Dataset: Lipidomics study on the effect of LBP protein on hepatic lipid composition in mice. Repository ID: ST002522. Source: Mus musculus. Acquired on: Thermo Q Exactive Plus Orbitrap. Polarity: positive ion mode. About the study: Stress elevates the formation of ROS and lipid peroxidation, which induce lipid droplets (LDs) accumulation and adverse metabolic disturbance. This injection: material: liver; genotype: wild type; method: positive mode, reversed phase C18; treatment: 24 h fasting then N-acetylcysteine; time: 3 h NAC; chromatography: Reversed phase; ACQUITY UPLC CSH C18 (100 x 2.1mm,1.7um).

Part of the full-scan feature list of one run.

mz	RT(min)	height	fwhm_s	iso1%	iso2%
850.4976	15.09	6.9e5	16	-	-
1537.0784	15.09	6.8e5	13	89	-
362.7399	15.09	6.2e5	13	-	-
851.4822	15.09	5.0e5	17	-	-
638.5707	15.09	4.3e5	50	-	-
1467.2209	15.11	1.2e6	10	-	-
722.6646	15.11	8.3e5	7	-	-
1034.8073	15.11	6.4e5	9	-	-
1020.7994	15.13	6.8e6	6	75	30
870.6948	15.13	1.9e6	5	-	-
1019.7837	15.13	1.6e6	12	-	-
1062.8466	15.13	7.1e5	6	66	-
938.7762	15.13	5.4e5	24	-	-
879.7286	15.13	4.6e5	21	-	-
637.5585	15.13	3.6e5	48	-	-
1012.8327	15.15	9.3e5	10	67	-
834.7531	15.15	6.2e5	8	-	-
862.7456	15.15	5.7e5	21	-	-
983.7802	15.15	5.4e5	10	-	-
1553.1031	15.15	5.0e5	15	-	-
833.4705	15.15	5.0e5	15	-	-
662.5710	15.15	4.9e5	46	-	-
822.7516	15.15	4.4e5	30	-	-
999.8181	15.15	4.1e5	13	-	-
878.7218	15.15	4.1e5	20	-	-
235.6848	15.15	3.8e5	8	-	-
678.6745	15.18	3.2e6	6	53	-
888.7621	15.18	1.6e6	10	77	-
820.7307	15.18	1.3e6	13	54	-
210.0790	15.18	1.1e6	29	-	-
660.6638	15.18	1.0e6	5	-	-
1027.8506	15.18	9.1e5	12	-	-
1026.8472	15.18	8.4e5	13	-	-
801.7503	15.18	7.4e5	5	-	-
610.5399	15.18	6.8e5	74	-	-
984.7928	15.18	5.7e5	4	-	-
943.8049	15.18	4.3e5	14	-	-
798.6736	15.19	8.9e6	5	59	20
914.7779	15.19	1.9e6	8	79	-
781.6474	15.19	1.8e6	5	-	-
1018.7839	15.19	1.5e6	8	-	-
828.7066	15.19	1.5e6	8	48	28
634.5400	15.19	1.5e6	73	-	-
826.7041	15.19	9.1e5	4	-	-
904.7388	15.19	8.8e5	20	-	-
379.2494	15.19	4.3e5	11	-	-
373.2495	15.19	4.0e5	14	62	-
1475.9894	15.21	8.6e6	11	92	-
625.5183	15.21	8.1e6	15	48	-
1499.9880	15.21	7.1e6	14	82	49
647.5026	15.21	5.4e6	17	56	-
1497.9641	15.21	3.0e6	15	102	-
649.5180	15.21	2.6e6	18	46	-
1521.9581	15.21	1.8e6	11	102	-
836.7297	15.21	4.2e5	5	-	-
919.8075	15.21	3.9e5	22	-	-
1128.3138	15.24	7.3e6	5	110	-
916.7369	15.24	6.8e6	8	70	-
931.8496	15.24	7.2e5	22	71	-
1158.3434	15.24	6.9e5	5	-	-
785.5854	15.24	4.6e5	33	-	-
908.7741	15.24	3.8e5	34	-	-
302.3043	15.24	3.7e5	26	-	-
900.7988	15.26	6.6e6	13	70	-
902.8136	15.26	6.0e6	21	-	-
890.7214	15.26	4.3e6	7	66	-
904.8290	15.26	3.8e6	24	60	-
806.5677	15.26	3.0e6	52	57	-
906.8449	15.26	2.3e6	49	58	23
782.5678	15.26	2.3e6	29	-	-
886.7853	15.26	1.9e6	9	59	-
928.8287	15.26	1.9e6	21	-	-
880.7389	15.26	9.6e5	13	70	-
811.6018	15.26	9.0e5	34	-	-
821.6616	15.26	8.5e5	9	-	-
857.7330	15.26	6.6e5	9	-	-
1547.9873	15.26	6.0e5	9	75	-
963.8197	15.26	5.8e5	16	-	-
204.1734	15.26	4.2e5	8	-	-
1543.0326	15.28	5.9e6	12	93	56
758.5679	15.28	3.7e6	50	45	-
786.5991	15.28	1.9e6	35	42	28
835.6018	15.28	1.3e6	46	45	-
930.7523	15.28	9.7e5	6	70	-
860.7680	15.28	8.4e5	13	83	-
787.6666	15.28	5.6e5	31	-	-
852.7046	15.28	5.4e5	5	-	-
832.5827	15.28	5.2e5	46	-	-
681.4833	15.28	5.0e5	53	-	-
905.7424	15.28	4.6e5	21	-	-
1437.9751	15.28	4.2e5	9	114	-
587.5026	15.28	4.2e5	13	-	-
1526.0040	15.30	1.7e6	12	76	46
1523.9786	15.30	1.3e6	15	-	-
1520.0335	15.32	6.3e6	19	-	-
954.7519	15.32	1.0e6	6	-	-
1505.0161	15.32	3.7e5	13	-	-
840.7061	15.34	9.7e6	6	55	-
1002.8474	15.34	4.4e6	5	65	-
988.8315	15.34	3.1e6	15	71	-
923.7077	15.34	2.5e6	7	64	25
960.7956	15.34	1.4e6	8	62	-
959.7790	15.34	1.4e6	7	-	-
229.6843	15.34	1.2e6	7	-	-
939.6817	15.34	9.4e5	7	71	-
229.6915	15.34	8.2e5	5	-	-
852.7946	15.34	8.0e5	39	-	-
229.9353	15.34	7.0e5	5	-	-
957.7691	15.34	6.5e5	10	-	-
956.7675	15.34	6.1e5	10	-	-
229.9422	15.34	4.7e5	16	-	-
1429.9919	15.34	4.7e5	19	-	-
1022.8150	15.37	3.8e6	5	69	48
973.7243	15.37	2.2e6	5	65	-
1052.8622	15.37	2.2e6	5	69	28
1038.8481	15.37	1.8e6	5	71	-
1010.8103	15.37	9.0e5	6	-	-
242.1883	15.37	8.4e5	5	-	-
242.1958	15.37	5.5e5	5	-	-
1400.9648	15.37	5.2e5	12	-	-
962.9081	15.37	3.6e5	15	-	-
1416.9870	15.39	2.1e6	12	69	33
912.8022	15.39	1.7e6	9	64	-
884.7669	15.39	8.4e5	10	-	-
651.5326	15.39	7.6e5	10	-	-
752.6747	15.39	5.9e5	7	-	-
882.7500	15.39	4.5e5	17	-	-
708.5105	15.39	4.4e5	50	-	-
631.6208	15.39	3.6e5	10	-	-
926.8135	15.41	3.1e6	18	54	-
890.7767	15.41	1.5e6	12	-	-
680.6905	15.41	1.5e6	5	-	-
847.6770	15.41	1.2e6	8	59	-
883.7519	15.41	7.7e5	10	-	-
269.2104	15.41	7.6e5	75	-	-
1569.0469	15.41	6.0e5	18	84	52
210.6774	15.41	4.3e5	10	-	-
920.8185	15.41	3.7e5	14	-	-
873.6929	15.43	2.6e6	5	48	-
910.7836	15.43	1.9e6	6	58	-
889.6657	15.43	1.2e6	5	-	-
962.8158	15.43	1.1e6	6	-	-
897.6907	15.43	6.0e5	8	-	-
1399.9604	15.43	5.3e5	12	-	-
686.5711	15.43	3.6e5	48	-	-
952.8298	15.45	6.5e6	6	56	-
938.8156	15.45	5.1e6	6	58	-
778.6901	15.45	2.6e6	6	46	16
217.1807	15.45	1.5e6	5	-	-
909.7632	15.45	1.4e6	8	-	-
217.1873	15.45	1.1e6	6	-	-
217.4316	15.45	8.9e5	5	-	-
917.7953	15.45	7.8e5	46	-	-
571.4703	15.45	7.6e5	6	-	-
217.1065	15.45	6.6e5	56	-	-
944.8202	15.45	5.0e5	8	-	-
275.2765	15.45	4.6e5	20	-	-
1447.0200	15.45	4.2e5	8	-	-
341.3038	15.45	4.1e5	39	-	-
223.1810	15.45	3.6e5	8	-	-
1473.9679	15.47	7.7e6	10	88	-
881.7178	15.47	3.3e6	5	-	-
1425.9758	15.47	3.1e6	14	85	48
1499.0575	15.47	1.5e6	15	-	-
886.7442	15.47	1.3e6	8	-	-
1447.9564	15.47	1.1e6	10	78	-
914.7722	15.47	9.2e5	5	-	-
604.5289	15.47	5.2e5	6	-	-
936.7970	15.49	3.5e6	9	41	-
899.7081	15.49	3.5e6	16	-	-
804.7053	15.49	2.5e6	6	56	25
1020.8001	15.49	2.5e6	5	87	-
223.6914	15.49	2.1e6	9	-	-
223.9353	15.49	1.8e6	9	-	-
597.4873	15.49	1.7e6	10	-	-
367.2488	15.49	1.2e6	12	41	-
223.9421	15.49	1.2e6	12	-	-
912.7567	15.49	1.1e6	8	-	-
969.8313	15.49	9.6e5	8	-	-
916.6864	15.49	9.2e5	14	-	-
367.4999	15.49	8.7e5	12	-	-
964.8313	15.52	7.5e6	10	70	29
223.6845	15.52	2.9e6	9	19	-
628.5371	15.52	1.9e6	16	-	-
391.2832	15.52	7.4e5	75	-	-
367.2629	15.52	5.8e5	14	-	-
764.5210	15.52	5.3e5	13	-	-
949.7230	15.54	6.3e6	6	63	20
236.1883	15.54	5.3e6	6	-	-
1000.8307	15.54	4.6e6	6	69	-
986.8090	15.54	3.9e6	6	60	-
236.4390	15.54	3.7e6	6	-	-
236.1958	15.54	3.2e6	6	-	-
932.7684	15.54	3.1e6	6	75	-
985.7955	15.54	2.8e6	6	-	-
236.4466	15.54	2.0e6	5	-	-
927.7421	15.54	8.0e5	6	-	-
1553.1109	15.54	5.2e5	17	94	-
830.7215	15.56	9.1e6	6	55	17
1478.0062	15.56	6.2e6	15	81	-
